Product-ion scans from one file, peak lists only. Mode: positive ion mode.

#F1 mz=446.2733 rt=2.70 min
mz,intensity
446.2733,100

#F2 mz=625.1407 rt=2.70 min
mz,intensity
625.1407,100

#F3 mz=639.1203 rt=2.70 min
mz,intensity
639.1203,100

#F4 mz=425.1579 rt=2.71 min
mz,intensity
425.1581,9
410.1874,8
409.1840,39
404.2286,6
388.2054,12
387.2020,56
369.1915,8
355.1030,8
339.1081,6
322.1503,12
299.0743,5
225.1489,15
209.1539,7
208.1417,14
207.1384,100
189.1278,19
163.1120,4
163.0392,8
161.1329,4
149.0964,7
141.9590,4
135.1172,4

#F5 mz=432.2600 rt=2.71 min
mz,intensity
432.2600,100

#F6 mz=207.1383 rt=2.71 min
mz,intensity
207.1383,100

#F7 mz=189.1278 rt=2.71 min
mz,intensity
189.1278,100

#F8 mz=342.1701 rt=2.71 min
mz,intensity
342.1701,100

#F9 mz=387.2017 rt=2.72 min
mz,intensity
387.2017,100

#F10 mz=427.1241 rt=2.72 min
mz,intensity
427.1241,100

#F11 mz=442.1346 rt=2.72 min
mz,intensity
442.1346,100

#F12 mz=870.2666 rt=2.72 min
mz,intensity
870.2667,100

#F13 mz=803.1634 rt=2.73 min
mz,intensity
803.1636,65
641.1326,8
627.1533,7
538.2842,14
479.0805,7
433.1326,7
432.2579,10
404.2265,4
387.1998,5
326.0940,15
325.0906,94
314.1952,10
312.1794,12
303.0488,5
298.2003,5
283.2088,18
282.2054,100
252.0858,7
207.1373,15
189.1267,5
163.0383,9
130.0859,9

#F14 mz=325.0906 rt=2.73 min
mz,intensity
325.0906,100

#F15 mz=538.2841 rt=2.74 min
mz,intensity
538.2841,100

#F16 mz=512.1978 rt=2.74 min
mz,intensity
333.1212,13
315.1071,26
297.0974,44
287.1148,16
269.1019,11
214.1543,8
183.1033,10
165.0915,100
140.9937,7
137.0966,67
123.1144,7
109.1021,17
96.8616,81
71.9864,8
68.9141,8
63.0341,8
60.9570,7

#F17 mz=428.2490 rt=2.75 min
mz,intensity
428.2501,1
326.0961,5
325.0920,1
308.0859,3
307.0822,1
182.0535,3
181.0501,3
164.0430,93
163.0396,100
146.0322,6
145.0290,7
136.0477,3
135.0446,5
118.0377,2
117.0339,2
96.8636,2
89.0397,1
81.0345,2

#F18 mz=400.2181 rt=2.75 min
mz,intensity
400.2181,100

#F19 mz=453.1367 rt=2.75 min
mz,intensity
453.1380,100
317.0854,7
238.8819,3
222.9627,3
200.9246,2
171.1935,3
96.8620,28
72.8958,2

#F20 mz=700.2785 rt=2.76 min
mz,intensity
700.2785,100

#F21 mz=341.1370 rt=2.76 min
mz,intensity
341.1370,100

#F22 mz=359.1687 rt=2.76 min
mz,intensity
341.1371,2
325.0906,3
300.2158,3
284.2112,2
283.2086,18
282.2054,100
130.0859,13

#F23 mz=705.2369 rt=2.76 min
mz,intensity
705.2369,100

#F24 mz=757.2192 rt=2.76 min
mz,intensity
757.2192,100

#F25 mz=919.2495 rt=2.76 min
mz,intensity
919.2495,100

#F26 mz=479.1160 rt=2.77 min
mz,intensity
479.1161,100

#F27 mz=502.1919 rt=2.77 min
mz,intensity
502.1920,100

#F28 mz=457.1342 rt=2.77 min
mz,intensity
457.1342,100

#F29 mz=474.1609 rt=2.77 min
mz,intensity
474.1609,100

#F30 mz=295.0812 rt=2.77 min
mz,intensity
295.0812,100

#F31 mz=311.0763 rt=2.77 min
mz,intensity
311.0764,9
295.0452,3
211.1695,5
209.1538,7
197.1174,4
194.1178,3
191.0850,4
182.9854,7
181.0497,4
177.0548,5
171.1494,3
164.0424,4
163.0391,41
162.0551,4
158.9615,6
155.1180,3
147.0846,6
146.1653,4
146.0814,100
141.9588,7
130.0865,14
125.9866,3

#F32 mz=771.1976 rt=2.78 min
mz,intensity
771.1976,100

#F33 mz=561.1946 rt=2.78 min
mz,intensity
561.1941,12
556.2387,19
502.1917,15
479.1157,21
475.1637,21
474.1606,100
457.1339,19
432.2591,7
427.1235,22
411.1989,9
341.1382,8
325.0916,17
323.1528,8
322.1495,54
315.0475,8
299.0736,30
296.0845,11
295.0811,76
294.1182,10
277.0917,16
163.0388,15
162.0549,7

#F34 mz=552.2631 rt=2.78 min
mz,intensity
552.2631,100

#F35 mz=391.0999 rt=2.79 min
mz,intensity
391.0999,100

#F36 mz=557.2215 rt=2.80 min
mz,intensity
557.2211,11
548.2032,24
547.2000,100
542.2438,12
540.2595,14
525.2181,15
474.1606,20
406.2437,18
383.1677,8
378.2121,7
375.1996,10
353.2170,13
344.1859,9
344.0977,12
342.1703,10
295.0809,14
279.1705,8
182.9852,8
181.1223,10
177.0547,17
163.0390,14
141.9587,10

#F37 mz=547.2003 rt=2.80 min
mz,intensity
547.2003,100

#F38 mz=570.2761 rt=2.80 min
mz,intensity
570.2794,41
476.1845,25
331.6926,22
322.9684,21
290.9582,21
201.1131,100
183.1031,51
137.0970,26
109.1028,27
96.8588,42

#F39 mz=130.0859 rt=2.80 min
mz,intensity
130.0859,100

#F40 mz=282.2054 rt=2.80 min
mz,intensity
282.2054,100

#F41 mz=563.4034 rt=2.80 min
mz,intensity
563.4034,100

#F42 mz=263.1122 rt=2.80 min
mz,intensity
263.1121,4
245.1009,1
191.1425,2
163.0381,1
135.1163,2
131.0893,6
130.0859,100
128.0704,1

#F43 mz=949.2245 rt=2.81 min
mz,intensity
949.2244,100

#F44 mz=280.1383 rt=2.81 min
mz,intensity
280.1385,3
263.1122,4
227.1633,1
191.1418,2
177.0539,1
141.9583,2
135.1163,2
131.0892,6
130.0859,100
128.0703,1

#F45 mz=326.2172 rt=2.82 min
mz,intensity
292.2400,31
164.0437,97
163.0400,83
96.8653,67
96.8586,100
69.0712,34

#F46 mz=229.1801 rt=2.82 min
mz,intensity
229.1801,100

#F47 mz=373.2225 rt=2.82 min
mz,intensity
373.2225,100

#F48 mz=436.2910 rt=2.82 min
mz,intensity
436.2910,100

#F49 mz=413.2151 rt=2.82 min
mz,intensity
413.2151,100

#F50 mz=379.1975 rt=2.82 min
mz,intensity
379.1975,100

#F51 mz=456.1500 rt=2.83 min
mz,intensity
456.1500,100

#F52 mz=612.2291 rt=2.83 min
mz,intensity
612.2291,100

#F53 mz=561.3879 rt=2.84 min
mz,intensity
561.3879,100

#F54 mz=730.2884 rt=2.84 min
mz,intensity
730.2885,100

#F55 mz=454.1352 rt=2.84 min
mz,intensity
454.1352,100

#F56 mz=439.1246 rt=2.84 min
mz,intensity
439.1246,100

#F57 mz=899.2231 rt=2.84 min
mz,intensity
899.2231,100

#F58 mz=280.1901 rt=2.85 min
mz,intensity
280.1901,100

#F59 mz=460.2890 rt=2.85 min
mz,intensity
460.2890,100

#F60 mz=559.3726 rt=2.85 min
mz,intensity
559.3726,100
